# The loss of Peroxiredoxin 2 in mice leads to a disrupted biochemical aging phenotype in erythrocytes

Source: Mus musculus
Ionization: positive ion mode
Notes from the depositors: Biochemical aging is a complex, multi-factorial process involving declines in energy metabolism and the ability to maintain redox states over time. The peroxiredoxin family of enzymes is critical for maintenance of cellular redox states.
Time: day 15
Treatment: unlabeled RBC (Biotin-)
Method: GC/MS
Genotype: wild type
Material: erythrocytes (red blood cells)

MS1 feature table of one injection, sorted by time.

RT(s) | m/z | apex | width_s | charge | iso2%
529 | 132.1 | 7.3e4 | 3 | - | -
529 | 148.1 | 2.4e5 | 1 | - | -
529 | 348.2 | 1.6e5 | 1 | 1 | -
529 | 157.1 | 1.5e5 | 1 | - | -
529 | 133.1 | 1.3e5 | 2 | - | -
529 | 59.0 | 1.3e5 | 1 | - | -
529 | 204.2 | 1.0e5 | 1 | - | -
529 | 127.3 | 9.8e4 | 2 | - | -
529 | 145.3 | 9.5e4 | 2 | - | -
529 | 191.2 | 9.2e4 | 4 | - | -
529 | 249.2 | 9.1e4 | 1 | - | -
529 | 99.2 | 8.0e4 | 1 | - | -
529 | 55.2 | 6.6e4 | 1 | - | -
529 | 258.2 | 6.4e4 | 2 | - | -
529 | 244.3 | 2.2e5 | 1 | - | -
529 | 149.1 | 2.1e5 | 1 | 1 | -
529 | 100.1 | 2.1e5 | 1 | - | -
529 | 218.2 | 1.8e5 | 1 | - | -
529 | 132.6 | 1.7e5 | 1 | - | -
529 | 158.0 | 1.3e5 | 1 | - | -
529 | 131.1 | 1.1e5 | 1 | - | -
529 | 117.0 | 9.4e4 | 1 | - | -
529 | 219.2 | 9.2e4 | 1 | - | -
529 | 320.2 | 8.5e4 | 2 | 1 | -
529 | 114.0 | 7.8e4 | 1 | - | -
529 | 229.1 | 6.4e4 | 1 | - | -
530 | 84.0 | 2.2e5 | 1 | - | -
530 | 72.0 | 2.0e5 | 2 | - | -
530 | 146.2 | 1.7e5 | 2 | - | -
530 | 221.2 | 9.0e4 | 1 | 1 | -
530 | 190.8 | 1.3e5 | 1 | - | -
530 | 76.5 | 7.2e4 | 2 | - | -
531 | 257.2 | 1.9e5 | 1 | - | -
531 | 241.1 | 7.4e4 | 1 | - | -
532 | 205.6 | 6.0e4 | 1 | - | -
533 | 146.6 | 1.7e5 | 1 | - | -
533 | 206.7 | 2.0e5 | 3 | - | -
534 | 86.1 | 6.5e4 | 1 | - | -
534 | 218.1 | 6.9e4 | 1 | 1 | -
534 | 221.2 | 9.0e4 | 2 | - | -
534 | 74.2 | 7.5e4 | 3 | - | -
535 | 355.1 | 8.6e4 | 2 | 1 | 21
535 | 191.2 | 6.5e4 | 5 | - | -
535 | 72.4 | 1.1e5 | 3 | - | -
536 | 130.9 | 6.7e4 | 1 | - | -
536 | 209.1 | 9.1e4 | 4 | - | -
536 | 96.2 | 6.2e4 | 3 | - | -
537 | 69.0 | 7.8e4 | 5 | - | -
538 | 146.2 | 1.1e5 | 1 | - | -
540 | 206.5 | 1.2e5 | 2 | - | -
540 | 190.8 | 6.0e4 | 1 | - | -
542 | 148.2 | 7.6e4 | 2 | - | -
543 | 146.5 | 1.3e5 | 2 | - | -
543 | 96.1 | 6.6e4 | 6 | - | -
544 | 117.2 | 7.5e4 | 2 | - | -
545 | 149.2 | 6.2e4 | 2 | - | -
545 | 450.3 | 2.1e5 | 1 | - | -
545 | 191.1 | 1.2e5 | 1 | - | -
545 | 133.2 | 9.7e4 | 1 | - | -
545 | 299.2 | 2.4e5 | 1 | 1 | 11
545 | 146.6 | 1.2e5 | 2 | - | -
545 | 72.3 | 1.1e5 | 1 | - | -
545 | 449.3 | 7.0e4 | 1 | - | -
545 | 195.3 | 6.5e4 | 1 | - | -
545 | 193.1 | 6.2e4 | 3 | - | -
545 | 76.1 | 6.1e4 | 3 | - | -
546 | 208.2 | 1.6e5 | 7 | - | -
546 | 132.9 | 8.9e4 | 3 | - | -
546 | 148.3 | 6.4e4 | 4 | - | -
549 | 133.1 | 9.0e4 | 2 | - | -
549 | 231.2 | 8.3e4 | 1 | - | -
549 | 132.2 | 7.5e4 | 2 | - | -
550 | 74.1 | 1.4e5 | 2 | - | -
550 | 116.1 | 1.3e5 | 1 | - | -
550 | 188.2 | 7.3e4 | 2 | - | -
550 | 131.1 | 6.2e4 | 3 | - | -
551 | 76.8 | 7.5e4 | 2 | - | -
552 | 96.0 | 9.6e4 | 1 | - | -
553 | 299.1 | 6.3e4 | 2 | - | -
553 | 146.8 | 1.8e5 | 1 | - | -
553 | 76.3 | 8.2e4 | 2 | - | -
556 | 74.0 | 6.6e4 | 1 | - | -
556 | 209.2 | 9.0e4 | 4 | - | -
557 | 206.6 | 1.7e5 | 2 | - | -
557 | 69.2 | 8.5e4 | 3 | - | -
557 | 134.1 | 1.1e5 | 2 | - | -
558 | 77.1 | 2.7e5 | 2 | - | -
558 | 71.1 | 2.3e5 | 1 | - | -
558 | 90.0 | 1.9e5 | 1 | - | -
558 | 57.2 | 1.9e5 | 1 | - | -
558 | 89.1 | 9.1e4 | 2 | - | -
558 | 115.1 | 8.6e4 | 1 | - | -
558 | 117.1 | 7.7e4 | 1 | - | -
558 | 120.1 | 6.7e4 | 1 | - | -
558 | 78.1 | 2.1e5 | 1 | - | -
558 | 65.1 | 1.4e5 | 1 | - | -
558 | 79.1 | 1.3e5 | 1 | - | -
558 | 56.2 | 1.1e5 | 1 | - | -
558 | 119.0 | 9.3e4 | 1 | - | -
558 | 103.2 | 8.2e4 | 2 | - | -
